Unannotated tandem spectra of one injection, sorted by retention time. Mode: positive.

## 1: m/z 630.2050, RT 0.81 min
127.0409   694
145.0475   232
162.0710   172
162.0805   256
307.1100   126
324.1305   1000
326.0787   161
468.1730   759
468.1966   219
630.2134   535

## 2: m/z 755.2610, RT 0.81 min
251.1160   45
269.1131   121
270.1036   31
431.1610   188
431.1877   33
449.1870   65
450.1637   38
737.2617   981
738.2621   371
755.2722   1000

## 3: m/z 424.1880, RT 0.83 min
188.0884   57
199.0785   52
226.1471   64
240.0976   100
244.1550   1000
245.1569   113
245.1642   214
388.1731   66
406.2053   570
406.2253   88

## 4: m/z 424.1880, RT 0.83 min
112.1154   126
144.0767   78
145.0545   78
210.0973   93
232.1043   76
244.1546   1000
244.1773   87
406.2058   631
406.2238   349
407.2110   121

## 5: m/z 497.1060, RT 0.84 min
182.0308   213
254.0496   285
263.0604   264
326.0749   248
326.0893   210
335.0755   1000
335.0884   629
335.1045   149
345.0409   186
450.0957   140

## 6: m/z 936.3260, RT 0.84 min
145.0488   380
145.0558   629
163.0592   799
253.0600   344
276.8889   333
307.1044   448
324.1317   743
612.2181   322
630.2223   1000
918.3315   521

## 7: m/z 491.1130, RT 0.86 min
69.0324   320
184.9940   185
230.0086   471
248.0206   227
299.0646   185
301.0558   227
315.1375   336
347.0899   185
347.1227   193
445.1503   1000

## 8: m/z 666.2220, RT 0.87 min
98.0429   150
127.0354   388
145.0491   1000
162.0930   293
163.0592   188
271.0781   242
307.0971   442
307.1090   642
308.1097   344
328.0974   180

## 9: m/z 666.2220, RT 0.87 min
127.0369   298
145.0534   306
163.0638   298
241.0672   195
253.0842   291
260.0885   354
272.0873   247
289.0887   375
307.1044   1000
433.1336   385

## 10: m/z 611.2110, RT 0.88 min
127.0380   72
145.0503   66
145.0578   49
229.0764   36
287.1243   1000
288.1253   45
357.0723   33
435.0735   32
449.1783   559
593.2196   34

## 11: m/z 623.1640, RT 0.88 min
91.0437   407
145.0521   481
317.0851   463
407.1743   481
416.2063   444
424.1758   481
438.0167   593
531.8480   574
605.2475   852
612.0558   1000

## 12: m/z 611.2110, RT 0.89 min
269.1224   56
287.1216   1000
287.1331   538
288.1142   83
305.0757   51
355.0753   43
449.1762   800
450.1717   136
457.3161   45
593.2248   45

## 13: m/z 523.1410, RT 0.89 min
118.0860   1000
118.0957   221
217.0703   107
220.7749   92
336.1322   148
343.9475   122
345.0534   96
487.3470   92
491.1398   584
505.1840   140

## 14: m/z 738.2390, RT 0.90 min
128.0463   59
326.0719   169
431.1699   134
432.1390   90
432.1550   107
569.1516   65
576.1777   115
653.1967   79
693.1439   52
738.2452   1000

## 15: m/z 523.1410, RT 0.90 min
118.0852   1000
211.0753   92
329.0832   107
330.0934   305
343.1052   771
350.0215   198
361.1169   134
375.0144   126
451.1692   118
491.1317   130

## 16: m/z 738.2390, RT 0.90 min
211.0524   43
235.0793   45
387.0440   78
396.1388   47
488.1250   77
589.9407   47
627.5463   61
708.7069   77
710.9943   88
738.2459   1000

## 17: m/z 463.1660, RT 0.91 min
233.0950   348
251.1034   1000
251.1163   218
252.1028   85
283.1276   353
283.1388   180
284.0819   88
414.1647   96
445.1771   155
445.1951   128

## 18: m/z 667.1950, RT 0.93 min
127.0358   39
199.1122   17
271.0803   29
289.0900   28
289.1076   17
294.0088   20
307.0962   23
470.1625   27
523.1844   20
667.2006   1000

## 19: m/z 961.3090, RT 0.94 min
170.0750   38
307.1033   38
427.0883   31
517.1119   39
613.2053   53
638.1720   24
655.2092   63
655.2298   72
781.2621   43
961.3036   1000

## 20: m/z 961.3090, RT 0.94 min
307.1096   44
331.1133   22
349.1236   26
475.1693   25
493.1675   35
637.7454   25
655.2327   51
656.2418   23
816.2613   22
961.3031   1000

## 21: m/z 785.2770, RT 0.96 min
155.0872   85
173.0958   571
299.0877   46
335.1357   68
335.1536   111
446.1750   52
641.2308   172
685.6221   56
696.0291   50
785.2797   1000

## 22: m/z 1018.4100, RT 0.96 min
244.1163   556
307.0988   556
406.1577   556
406.1756   1000
419.1241   611
632.1533   528
673.0876   639
700.3564   834
721.0284   667
1001.3168   611

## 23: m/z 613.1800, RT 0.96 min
97.0330   98
127.0346   146
127.0420   316
127.0482   104
145.0488   1000
253.0709   131
289.0916   115
307.0913   137
307.1086   111
613.1794   183

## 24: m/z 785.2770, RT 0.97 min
82.0422   21
137.0673   23
173.0908   274
233.1102   31
303.0474   40
335.1303   31
335.1507   127
641.2441   58
685.2148   45
785.2760   1000

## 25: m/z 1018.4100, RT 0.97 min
365.1164   510
406.2116   804
550.2454   588
607.3102   745
637.1904   432
655.1508   549
712.1466   1000
793.2861   765
955.5208   726
973.1459   412

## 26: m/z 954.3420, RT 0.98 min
271.0766   127
307.0959   856
307.1094   1000
451.1409   321
451.1691   127
469.1522   329
613.1791   188
613.1946   403
613.2150   181
757.2524   127

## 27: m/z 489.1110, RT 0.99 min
174.0518   137
182.0386   203
183.0370   210
183.0439   506
254.0475   234
326.0744   320
328.1367   160
336.0869   1000
337.0986   139
389.1198   156

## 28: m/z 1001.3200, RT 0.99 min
535.1556   23
535.1985   12
635.1846   16
767.2000   15
777.2906   18
841.7874   12
957.2236   15
960.7272   12
983.2356   14
1001.3082   1000

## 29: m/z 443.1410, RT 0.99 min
97.0279   69
148.0646   91
168.0849   58
219.0788   85
281.1158   1000
282.1074   73
282.1172   133
282.1308   98
370.1466   74
404.4387   66

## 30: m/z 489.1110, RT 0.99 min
183.0427   1000
254.0490   101
254.0576   172
255.0611   321
264.0638   414
327.0751   172
336.0864   759
336.0981   234
349.0957   123
472.1489   97

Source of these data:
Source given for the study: cover crops
Preparation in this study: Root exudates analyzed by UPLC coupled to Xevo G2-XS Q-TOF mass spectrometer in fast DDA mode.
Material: root exudate
Study: CoverCrop RootExudates LCMS/MS DDA
Keywords: cover crops
Repository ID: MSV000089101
